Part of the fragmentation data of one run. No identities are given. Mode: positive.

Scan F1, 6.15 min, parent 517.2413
517.240 100
515.351 3
515.271 4
457.283 3
437.397 4
437.344 3
437.283 3
413.285 3
399.308 6
397.290 6
373.167 4
371.296 4
361.199 3
356.154 3
349.235 3
325.234 3
317.150 4
287.216 3
285.201 4
283.172 7
280.071 4
265.093 4
242.277 4
239.081 4
237.281 4
233.137 4
219.075 3
198.937 3

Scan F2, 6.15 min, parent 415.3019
415.303 100
413.321 9
413.262 7
402.221 4
391.690 9
387.167 5
375.159 7
373.156 7
359.116 7
356.162 6
355.153 5
338.787 4
332.744 3
326.141 5
315.213 6
295.259 8
282.037 7
281.233 8
141.977 8
83.018 7

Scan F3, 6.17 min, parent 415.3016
415.301 100
413.357 2
400.369 7
397.300 6
380.243 2
367.181 6
361.168 2
361.123 4
357.735 1
356.146 5
355.161 7
337.172 7
337.124 6
329.182 8
319.281 7
317.111 8
310.305 11
308.853 7
295.260 15
293.182 6
241.124 9
224.960 7
213.093 7
203.060 3
177.062 6
95.085 7
89.056 10

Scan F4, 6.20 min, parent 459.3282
459.328 100
457.517 3
457.326 9
443.187 6
428.191 7
423.228 6
401.114 7
381.260 9
371.085 9
363.310 10
357.175 11
343.325 6
341.063 9
339.149 6
323.941 6
298.008 5
291.154 8
259.165 8
253.180 9
243.063 4
242.967 4
242.942 8
233.888 5
211.058 6
185.121 9
142.938 8
89.058 16

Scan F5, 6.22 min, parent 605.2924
605.294 100
603.416 2
525.336 3
511.308 2
486.348 3
485.343 9
483.823 2
482.316 2
446.478 2
441.865 2
441.322 2
437.098 2
388.463 2
337.229 2
334.229 2
309.133 3
305.203 2
300.140 2
295.242 2
294.246 2
261.178 2
257.003 2
239.085 3
227.196 2
195.059 2
183.101 2
175.091 2
147.110 2

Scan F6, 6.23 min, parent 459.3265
459.325 100
442.175 6
441.377 8
417.762 18
416.081 19
403.103 9
388.827 11
387.140 13
361.305 6
352.136 9
331.013 7
327.248 7
294.938 7
281.964 11
280.880 10
258.896 17
247.006 12
225.044 8
207.106 10
192.116 12
177.109 13
174.968 17
173.868 7
171.079 14
167.199 6
167.068 14
139.109 5
115.037 14

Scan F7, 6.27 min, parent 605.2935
605.292 100
525.398 7
525.335 3
487.335 2
486.343 5
485.343 16
477.281 2
473.817 2
466.340 3
359.968 3
349.241 3
336.223 3
335.120 2
325.237 3
317.212 3
311.204 4
310.252 3
287.145 3
283.113 4
267.172 3
265.104 4
221.146 2
195.059 3
178.119 3
177.119 3
142.937 2
117.093 2
89.062 2

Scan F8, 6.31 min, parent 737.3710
737.372 100
657.469 3
649.302 3
637.436 13
636.438 7
635.438 8
635.111 3
634.410 2
622.499 3
619.438 3
618.419 6
617.420 6
613.288 2
591.398 2
574.393 2
537.169 2
529.374 3
503.298 2
469.298 2
437.273 3
399.183 3
393.264 2
382.239 2
315.217 2
307.144 2
243.169 3
239.084 2
202.121 2

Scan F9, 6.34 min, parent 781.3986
781.394 100
777.412 19
701.504 17
683.377 20
682.473 22
680.464 36
662.457 18
661.736 21
661.450 61
649.165 19
648.350 32
619.309 22
603.437 18
566.332 22
559.704 19
554.103 24
484.068 17
401.170 25
399.277 23
399.193 22
377.195 19
323.154 22
318.252 18
295.283 24
271.174 21
219.104 20
199.206 23
111.114 33

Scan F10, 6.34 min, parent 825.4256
825.424 100
823.521 14
822.734 13
822.005 15
745.532 11
725.497 26
724.501 16
723.488 20
705.469 35
690.353 11
666.233 15
642.970 12
615.397 11
573.403 14
526.045 13
463.250 16
417.165 11
404.965 12
399.182 14
381.177 11
368.986 14
366.143 11
315.192 11
291.185 13
240.963 14
221.131 13
216.926 14
209.194 12

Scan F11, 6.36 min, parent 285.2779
285.275 100
240.174 79
238.219 22
237.293 8
219.207 21
215.220 28
181.154 46
159.120 77
145.116 21
131.110 72
109.084 51

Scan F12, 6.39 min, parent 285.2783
279.702 25
271.138 65
269.207 65
268.324 60
268.298 61
267.236 73
267.136 55
238.062 36
228.078 31
225.217 61
201.175 60
186.023 30
152.056 100
123.114 83
105.075 79

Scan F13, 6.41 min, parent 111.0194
108.115 8
107.010 80
106.035 66
104.951 69
100.104 36
99.009 73
97.029 100
91.050 54
91.024 62
88.022 85
87.006 89
74.935 40

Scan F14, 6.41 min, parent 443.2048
443.204 100
428.200 15
427.307 11
419.206 11
407.265 13
400.258 11
383.162 17
365.308 12
364.309 25
364.252 14
363.342 15
363.311 31
363.254 28
336.085 14
273.155 11
258.989 11
257.242 12
222.970 16
212.093 16
199.128 14
195.119 22
188.144 10
142.938 11
134.098 14
133.100 11
133.084 19
89.058 14
81.068 13

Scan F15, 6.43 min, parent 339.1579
339.156 100
337.212 15
319.278 13
303.227 14
279.204 11
258.743 19
142.941 19
87.045 25
81.070 12

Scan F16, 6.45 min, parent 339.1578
339.155 100
337.132 17
328.378 26
324.310 12
323.219 14
316.139 13
297.326 3
296.288 16
281.841 8
192.105 11
170.132 19
142.937 34
127.105 3
107.084 12
97.065 16

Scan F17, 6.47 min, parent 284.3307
284.330 100
282.188 7
282.151 6
268.265 3
257.194 8
238.916 5
201.884 3
201.043 3
193.156 4
183.061 6
140.110 6
133.110 7
128.118 8
117.091 8
116.867 4
113.118 4
95.085 6
85.063 6
76.075 8

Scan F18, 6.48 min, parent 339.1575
339.157 100
337.315 11
321.213 9
318.284 7
316.255 14
308.316 17
301.150 10
291.131 12
276.153 20
189.021 11
185.027 10
176.991 14
174.093 15
170.153 15
160.943 14
142.936 34
137.101 18

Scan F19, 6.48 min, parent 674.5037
674.496 100
658.480 24
657.466 27
621.399 27
594.331 26
577.227 32
569.402 22
424.322 27
419.182 35
416.123 27
393.294 29
369.154 24
349.182 40
348.197 31
347.183 50
342.221 24
339.223 28
339.161 30
301.150 25
292.931 24
278.205 22
267.221 51
221.148 26
205.037 21
186.928 25
164.103 27
135.085 31
111.070 27

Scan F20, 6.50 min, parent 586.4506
586.457 100
570.430 33
569.422 53
561.173 15
555.335 15
461.237 14
428.266 21
418.482 20
415.263 18
404.866 17
393.317 17
317.115 14
308.262 13
296.121 17
288.282 17
287.259 14
270.991 15
239.165 18
221.172 13
221.138 39
219.102 19
193.118 17
177.112 14
133.087 43
132.070 17
117.091 22
99.114 22
89.056 18

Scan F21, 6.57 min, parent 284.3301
284.330 100
282.328 2
279.855 2
266.127 3
265.135 3
263.174 1
255.145 5
247.246 3
213.180 5
209.185 2
180.061 4
177.160 4
165.159 3
164.146 4
163.147 5
121.106 8
117.089 3
111.133 6
99.116 5
97.098 6
81.068 4

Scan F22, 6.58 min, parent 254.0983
254.101 77
242.175 100
239.146 46
231.934 36
220.820 13
199.038 30
196.065 54
194.008 37
173.095 10
172.096 89
163.927 52
87.045 14

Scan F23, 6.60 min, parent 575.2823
575.281 100
535.764 7
496.409 7
495.388 10
495.245 6
457.386 7
456.328 8
451.377 7
427.299 6
401.158 6
398.852 7
385.292 8
382.064 8
365.994 6
360.889 6
353.171 9
327.187 7
310.127 7
301.274 6
301.141 13
267.162 8
265.113 7
243.125 13
231.976 9
226.104 8
142.933 9
135.001 6
115.984 8

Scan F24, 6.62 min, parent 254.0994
254.098 73
237.216 27
237.183 38
235.920 29
235.154 26
208.100 24
195.912 17
186.107 21
174.104 26
173.108 36
172.098 100
157.132 23
156.990 24
149.128 32
99.080 30
97.098 28
88.048 38
84.089 23
83.085 35

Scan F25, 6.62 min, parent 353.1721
353.172 96
351.253 30
351.220 27
338.948 20
338.155 26
337.220 27
335.291 27
331.303 23
318.156 25
315.983 25
310.768 36
308.155 9
293.203 29
293.115 26
291.269 25
276.923 29
273.993 36
268.118 30
255.062 25
241.155 34
230.942 33
214.151 19
142.937 100
135.112 32
129.058 32
127.143 27
115.073 32
93.085 47

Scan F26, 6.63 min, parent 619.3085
619.308 100
617.425 6
616.847 3
608.919 3
540.371 3
515.407 3
500.356 4
499.359 10
431.270 3
416.966 2
411.968 3
399.332 3
384.274 3
339.164 3
309.124 3
287.138 3
265.168 3
265.102 3
258.039 3
252.128 3
239.084 4
230.055 3
224.132 3
221.139 3
219.120 3
133.085 3
124.078 3
89.059 3

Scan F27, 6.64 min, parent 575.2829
575.281 100
573.363 25
573.274 23
567.349 18
497.850 19
495.389 50
479.255 20
477.286 23
465.216 32
456.349 43
455.334 18
438.196 17
417.908 24
411.286 20
338.231 20
301.139 32
291.232 18
286.987 17
283.224 16
272.751 19
234.024 19
205.085 21
195.125 22
177.110 23
133.098 20
132.841 16
131.076 23
89.056 32

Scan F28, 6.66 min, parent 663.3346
663.335 100
661.398 3
652.948 3
583.433 3
583.384 3
562.390 3
561.414 3
559.391 3
544.383 7
543.384 18
521.999 3
499.360 4
442.229 3
405.137 3
381.221 3
367.239 3
353.180 4
346.274 3
301.181 3
295.223 3
243.116 6
239.085 3
228.970 3
184.076 3
177.105 3
159.084 3
142.939 3
87.047 3

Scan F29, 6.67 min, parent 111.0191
101.053 64
100.035 100
97.025 62
97.006 63
96.010 66
88.027 47
83.045 14
81.070 58

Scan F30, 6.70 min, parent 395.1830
395.183 100
393.301 6
393.250 17
389.176 21
383.160 18
378.315 18
377.334 3
377.218 13
375.198 15
366.432 4
358.239 11
353.279 9
341.225 13
339.157 11
337.241 8
321.366 9
315.223 12
309.278 18
271.148 15
269.252 13
255.170 14
220.209 14
217.017 12
215.182 14
206.088 16
187.150 9
165.018 9
115.144 15

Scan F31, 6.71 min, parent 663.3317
663.336 100
659.749 9
652.436 7
629.327 6
602.398 8
585.398 6
584.485 6
563.383 7
543.386 13
493.813 7
450.688 7
415.242 10
396.208 6
357.232 8
346.270 7
339.150 6
337.103 18
323.272 7
316.998 6
301.171 6
279.154 8
274.872 7
254.104 8
232.119 8
231.114 8
149.094 6
131.069 8
117.095 10

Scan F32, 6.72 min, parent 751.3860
751.385 100
749.350 11
708.459 11
685.374 11
653.040 13
651.457 10
650.452 17
635.847 11
632.443 13
631.435 41
618.646 11
587.488 14
578.909 14
543.290 10
441.143 11
421.268 10
416.244 11
399.241 11
373.213 12
369.035 17
368.238 14
329.153 12
239.125 11
199.108 11
183.117 13
155.100 17
153.092 10
133.089 19

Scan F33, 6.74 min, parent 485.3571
485.352 38
479.812 35
479.313 48
476.837 100
468.834 38
468.321 35
395.221 38
392.899 39
392.754 67
384.729 38
384.239 74
377.209 38
338.250 42
316.217 36
311.108 35
294.204 35
284.158 38
254.147 41
254.103 35
221.138 55
205.071 34
199.126 39
177.115 35
166.862 41
166.094 42
133.086 82
117.092 35
89.059 36

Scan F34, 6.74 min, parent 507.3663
501.827 65
499.870 63
499.350 65
498.858 66
481.312 93
463.228 82
454.830 74
408.344 79
406.743 66
406.247 74
381.291 89
338.235 62
313.743 74
283.180 62
252.172 83
245.817 62
244.162 73
232.132 61
192.099 70
183.112 71
183.007 71
151.992 70
146.968 65
144.079 65
133.086 74
119.089 67
103.076 72
80.065 100

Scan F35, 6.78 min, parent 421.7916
419.495 25
413.279 75
407.334 26
393.204 26
360.270 26
329.686 47
329.186 100
318.692 27
301.105 31
296.689 27
290.174 31
276.155 29
258.257 31
255.065 27
232.131 34
217.108 27
210.119 31
188.100 57
177.112 63
167.083 27
166.093 32
164.098 27
144.080 25
134.088 24
133.087 28
125.136 28
97.098 28
89.059 50

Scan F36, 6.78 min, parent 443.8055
443.802 69
436.296 46
435.785 49
432.807 49
383.178 46
375.217 46
360.255 47
351.700 53
351.198 57
340.723 53
340.703 43
340.216 65
309.273 70
299.094 42
285.171 49
283.174 55
257.245 39
254.140 50
226.962 53
209.119 44
188.105 46
177.116 51
154.930 41
133.100 54
133.082 100
113.135 43
102.069 53
85.101 40

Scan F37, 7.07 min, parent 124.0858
124.086 100
124.034 34
123.960 10
123.101 15

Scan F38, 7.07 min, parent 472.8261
465.320 62
464.817 50
464.317 97
462.358 72
461.841 83
415.178 51
373.205 54
371.227 82
351.185 49
315.287 52
310.028 48
288.021 51
276.141 61
232.125 53
221.137 53
210.118 55
188.105 100
177.110 75
172.095 56
166.082 54
137.009 53
134.093 53
133.084 66
117.089 56
111.042 54
102.067 53
89.058 49
88.046 58

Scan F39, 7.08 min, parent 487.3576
487.365 100
485.354 18
485.161 27
484.264 24
470.125 18
453.800 25
440.133 18
428.209 28
427.208 25
422.157 27
421.194 19
419.242 20
390.267 21
377.152 18
368.211 21
365.789 24
365.162 30
343.236 29
313.285 27
268.118 25
254.147 40
223.101 27
221.098 21
211.078 29
195.131 33
172.098 34
156.137 25
87.042 30

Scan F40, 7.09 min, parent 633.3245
633.324 100
631.436 6
631.370 7
621.244 7
576.935 7
553.426 14
553.363 6
517.005 8
514.380 12
513.427 8
513.375 24
488.354 7
486.156 7
485.341 7
485.166 10
469.358 9
460.788 7
428.216 8
354.254 7
308.249 7
306.897 6
289.176 8
287.148 7
232.128 6
207.057 8
195.059 8
177.112 7
87.043 8

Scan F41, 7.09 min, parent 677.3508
677.351 100
589.054 7
558.403 6
557.632 6
557.398 27
549.265 5
536.141 6
528.080 6
514.960 5
513.396 6
505.843 7
479.150 5
472.308 5
469.220 7
441.213 5
427.221 5
370.176 6
353.271 8
347.262 7
334.192 6
310.284 7
265.103 7
258.011 6
239.084 7
237.063 6
215.010 5
167.075 6
144.076 8

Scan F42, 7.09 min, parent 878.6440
878.643 100
876.077 22
847.302 24
832.169 21
751.524 31
621.412 24
621.368 21
565.678 23
539.243 22
479.969 20
468.510 24
434.881 24
409.212 21
398.196 21
343.229 27
339.245 22
337.208 21
299.197 21
297.141 23
283.257 24
281.240 26
271.257 28
227.886 24
177.113 29
142.164 21
133.881 27
133.085 44
117.091 26

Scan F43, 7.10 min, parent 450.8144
449.294 56
443.301 100
442.302 90
440.317 47
390.223 52
388.780 57
370.292 44
341.710 60
340.205 91
331.176 65
323.237 56
254.142 48
227.235 46
199.128 53
189.105 56
188.100 54
177.146 60
177.115 53
168.995 49
166.085 52
155.098 62
133.089 45
124.084 66
117.093 45
108.088 54
102.067 68
99.114 48
89.062 59

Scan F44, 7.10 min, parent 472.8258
464.448 33
464.302 30
447.238 35
423.195 26
400.282 29
373.710 30
373.216 39
371.238 53
362.238 30
339.787 28
333.201 29
311.234 25
287.165 41
276.159 26
267.156 28
254.098 27
240.929 27
237.228 24
188.111 29
167.039 24
155.100 26
134.093 39
127.150 28
124.089 33
112.989 33
111.120 24
89.060 100
85.098 26

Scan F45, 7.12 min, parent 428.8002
427.300 23
427.209 100
420.296 59
415.862 22
409.265 24
409.196 23
408.151 24
395.369 20
347.326 26
329.199 28
329.192 31
318.192 23
311.349 33
311.295 25
289.163 20
283.164 24
264.236 21
254.146 47
247.249 20
232.131 35
228.814 22
224.153 34
199.122 30
188.098 32
177.112 30
130.081 27
119.971 34
113.061 27

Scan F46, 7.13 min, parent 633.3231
633.320 100
631.448 11
631.308 10
617.884 10
606.385 9
586.447 12
585.884 21
583.413 11
553.354 10
513.371 10
511.762 10
499.052 13
491.284 10
475.134 14
437.185 11
425.312 10
405.938 11
401.165 9
377.257 11
369.146 10
355.254 11
338.176 12
318.880 16
265.100 11
252.873 10
243.128 9
227.100 14
219.131 13

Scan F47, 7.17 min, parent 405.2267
405.225 12
403.288 8
390.114 6
389.345 6
389.235 8
388.338 8
329.218 5
327.273 6
327.205 2
327.047 2
326.274 29
325.359 3
325.271 100
325.098 5
324.005 6
307.170 11
303.293 8
293.159 6
277.006 5
249.104 6
227.202 8
226.122 4
217.143 6
133.084 5
129.049 6
125.099 5
123.116 7
99.079 6

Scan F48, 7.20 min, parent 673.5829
671.549 8
617.050 8
506.170 8
495.347 10
432.720 11
427.279 9
427.205 14
416.215 7
402.225 8
349.293 14
348.288 100
333.183 12
311.291 13
269.161 9
236.137 8
235.914 13
210.112 10
171.116 10
165.093 10
150.130 9
144.098 11
143.107 10
141.863 8
133.082 8
129.974 9
117.089 10
88.046 9
83.078 10

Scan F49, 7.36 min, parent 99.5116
99.510 100
97.008 43

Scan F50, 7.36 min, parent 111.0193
109.020 90
106.944 59
106.013 92
99.009 65
97.027 78
88.001 88
78.935 100

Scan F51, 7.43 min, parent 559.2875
559.289 100
540.491 2
527.386 3
509.240 3
480.440 2
455.330 3
441.339 2
441.214 2
440.344 3
439.334 3
425.141 3
417.782 3
414.320 3
395.318 2
308.145 2
303.192 2
284.175 2
253.186 3
252.159 3
239.091 2
237.072 2
219.204 3
186.116 3
133.086 5
118.972 2
117.091 3
99.081 2
89.057 3

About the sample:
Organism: Homo sapiens
Instrument: maXis
This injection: material: skin swab, Face; clinical group: healthy; method: C18 positive ESI, maXis Q-TOF; treatment: personal products before study; time: week 0
Data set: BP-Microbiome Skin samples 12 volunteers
